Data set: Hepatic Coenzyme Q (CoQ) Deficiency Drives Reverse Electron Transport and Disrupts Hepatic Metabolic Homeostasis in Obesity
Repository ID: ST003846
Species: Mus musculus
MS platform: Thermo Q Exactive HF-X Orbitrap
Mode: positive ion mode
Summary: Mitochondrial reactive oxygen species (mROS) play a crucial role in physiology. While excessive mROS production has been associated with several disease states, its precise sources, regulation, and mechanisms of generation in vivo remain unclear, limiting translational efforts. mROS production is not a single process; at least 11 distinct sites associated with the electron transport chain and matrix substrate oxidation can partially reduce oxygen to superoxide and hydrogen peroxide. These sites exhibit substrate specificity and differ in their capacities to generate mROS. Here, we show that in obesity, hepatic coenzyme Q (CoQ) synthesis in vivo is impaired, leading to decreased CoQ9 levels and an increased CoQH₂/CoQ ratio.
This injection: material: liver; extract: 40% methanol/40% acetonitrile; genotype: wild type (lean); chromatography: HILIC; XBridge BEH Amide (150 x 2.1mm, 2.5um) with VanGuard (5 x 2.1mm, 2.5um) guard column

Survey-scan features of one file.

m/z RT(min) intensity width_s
247.968 4.95 1.8e4 16
118.098 4.97 7.8e4 5
160.037 4.97 5.8e4 10
182.025 4.97 2.8e4 29
163.978 4.97 2.2e4 20
140.033 4.97 2.0e4 19
217.163 4.97 1.5e4 19
234.082 4.97 1.5e4 30
435.980 4.99 7.5e4 24
392.969 4.99 3.6e4 24
276.181 4.99 2.4e4 9
278.108 4.99 2.0e4 40
359.124 5.01 5.8e4 17
204.057 5.01 2.2e4 8
188.007 5.04 9.6e4 15
219.109 5.04 4.9e4 36
155.043 5.04 3.2e4 14
260.074 5.04 3.0e4 11
288.087 5.04 2.6e4 13
149.003 5.04 1.6e4 7
233.079 5.06 1.3e5 33
223.006 5.06 1.0e5 22
126.048 5.06 7.4e4 15
125.997 5.06 7.2e4 14
149.007 5.06 3.8e4 21
501.066 5.06 3.2e4 17
265.116 5.06 3.1e4 13
210.899 5.06 2.6e4 13
148.097 5.06 2.6e4 9
126.074 5.06 2.3e4 17
430.162 5.06 2.0e4 17
253.239 5.06 1.6e4 31
222.055 5.06 1.5e4 24
225.207 5.08 4.4e4 34
306.994 5.08 3.9e4 19
560.995 5.08 3.3e4 17
175.985 5.08 3.3e4 27
335.125 5.08 2.9e4 34
386.124 5.08 2.4e4 11
773.077 5.08 2.1e4 11
244.988 5.08 1.6e4 35
265.017 5.08 1.5e4 18
398.033 5.10 1.7e5 20
413.998 5.10 9.7e4 20
523.048 5.10 6.8e4 20
90.526 5.10 5.3e4 50
545.030 5.10 5.0e4 19
686.010 5.10 2.6e4 19
102.034 5.10 2.4e4 19
648.062 5.10 2.2e4 19
751.956 5.10 1.9e4 23
415.994 5.10 1.9e4 19
817.041 5.10 1.7e4 9
127.022 5.12 1.7e5 25
143.049 5.12 1.5e5 23
104.126 5.12 1.3e5 5
127.019 5.12 8.0e4 20
126.048 5.12 5.8e4 8
273.019 5.12 5.4e4 21
376.051 5.12 4.0e4 16
125.970 5.12 3.0e4 7
400.029 5.12 2.6e4 20
539.013 5.12 2.2e4 16
729.974 5.12 1.9e4 19
300.126 5.12 1.6e4 12
246.022 5.15 1.8e5 24
128.026 5.15 1.5e5 23
288.984 5.15 1.5e5 20
330.010 5.15 6.0e4 20
582.977 5.15 4.4e4 23
126.100 5.15 2.6e4 9
422.011 5.15 2.2e4 20
80.965 5.15 1.8e4 11
270.010 5.15 1.7e4 9
332.221 5.17 2.1e5 5
203.962 5.17 9.8e4 39
163.969 5.17 7.4e4 21
207.207 5.17 6.3e4 5
285.964 5.17 6.0e4 39
104.371 5.17 2.3e4 9
237.164 5.17 2.3e4 56
189.018 5.17 2.3e4 28
361.951 5.17 2.0e4 23
362.985 5.17 1.9e4 23
243.183 5.19 8.4e4 6
437.236 5.19 6.3e4 12
367.968 5.19 3.3e4 9
520.333 5.19 3.0e4 11
409.183 5.19 2.9e4 13
119.086 5.19 2.0e4 35
291.981 5.19 1.8e4 40
344.032 5.19 1.6e4 14
116.107 5.21 2.0e5 8
432.280 5.21 1.7e5 17
262.165 5.21 1.3e5 6
136.076 5.21 8.9e4 8
104.050 5.21 6.7e4 9
476.307 5.21 5.7e4 11
371.228 5.21 5.1e4 101
184.972 5.21 4.7e4 22
104.123 5.21 4.7e4 6
140.032 5.21 3.8e4 44
104.370 5.21 2.3e4 14
103.845 5.21 2.3e4 13
385.254 5.21 2.1e4 9
103.846 5.21 2.1e4 13
216.950 5.21 1.5e4 9
321.131 5.23 1.3e5 39
165.055 5.23 1.2e5 7
104.147 5.23 7.8e4 9
104.069 5.23 7.3e4 8
341.228 5.23 5.1e4 11
167.049 5.23 4.4e4 42
176.011 5.23 4.4e4 8
229.155 5.23 4.2e4 7
172.944 5.23 3.5e4 13
263.977 5.23 2.8e4 12
125.025 5.23 2.2e4 37
420.948 5.23 2.0e4 9
182.975 5.23 1.7e4 9
256.965 5.25 2.1e5 42
158.973 5.25 1.4e5 61
112.979 5.25 1.4e5 50
380.956 5.25 9.1e4 12
255.981 5.25 9.0e4 13
185.022 5.25 8.8e4 65
179.995 5.25 5.4e4 12
104.118 5.25 5.2e4 13
140.997 5.25 4.3e4 15
166.052 5.25 4.2e4 45
104.121 5.25 3.8e4 9
502.974 5.25 3.6e4 10
196.108 5.25 2.6e4 5
280.049 5.25 2.6e4 7
544.962 5.25 2.2e4 7
178.960 5.25 2.0e4 8
386.973 5.25 1.9e4 8
538.945 5.25 1.8e4 11
196.953 5.25 1.8e4 11
145.050 5.28 2.1e5 7
205.121 5.28 1.4e5 7
104.127 5.28 1.3e5 12
308.108 5.28 1.1e5 5
144.102 5.28 8.6e4 7
302.091 5.28 8.2e4 5
154.005 5.28 7.1e4 64
320.918 5.28 4.6e4 10
139.018 5.28 4.2e4 25
384.094 5.28 4.0e4 5
386.890 5.28 3.8e4 7
241.154 5.28 3.8e4 22
184.046 5.28 3.7e4 42
213.970 5.28 3.2e4 11
199.949 5.28 3.1e4 13
266.974 5.28 3.0e4 12
257.976 5.28 2.7e4 18
256.942 5.28 2.5e4 11
374.939 5.28 2.4e4 24
278.908 5.28 2.4e4 8
322.914 5.28 2.0e4 8
321.952 5.28 1.9e4 8
342.961 5.28 1.9e4 12
392.288 5.28 1.8e4 37
339.963 5.28 1.8e4 15
202.970 5.28 1.7e4 10
141.983 5.28 1.7e4 40
496.934 5.28 1.5e4 7
138.968 5.30 1.9e5 13
302.974 5.30 1.7e5 12
420.971 5.30 1.2e5 12
286.943 5.30 1.1e5 11
296.957 5.30 1.0e5 12
202.922 5.30 9.5e4 12
426.988 5.30 6.3e4 12
214.954 5.30 5.8e4 15
310.904 5.30 5.6e4 10
362.929 5.30 5.1e4 12
326.935 5.30 4.4e4 10
299.970 5.30 3.6e4 12
181.974 5.30 3.6e4 15
402.921 5.30 3.3e4 8
280.926 5.30 3.2e4 11
444.932 5.30 2.5e4 10
298.205 5.30 2.5e4 16
238.915 5.30 2.5e4 7
316.002 5.30 2.5e4 12
130.933 5.30 2.4e4 7
350.896 5.30 2.3e4 7
196.918 5.30 2.2e4 42
384.977 5.30 2.1e4 8
156.979 5.30 2.0e4 11
392.907 5.30 1.8e4 5
282.014 5.30 1.8e4 42
142.998 5.30 1.6e4 39
241.999 5.30 1.5e4 15
220.971 5.32 2.1e5 12
124.025 5.32 1.6e5 46
268.999 5.32 1.5e5 12
244.932 5.32 1.0e5 11
204.940 5.32 9.5e4 12
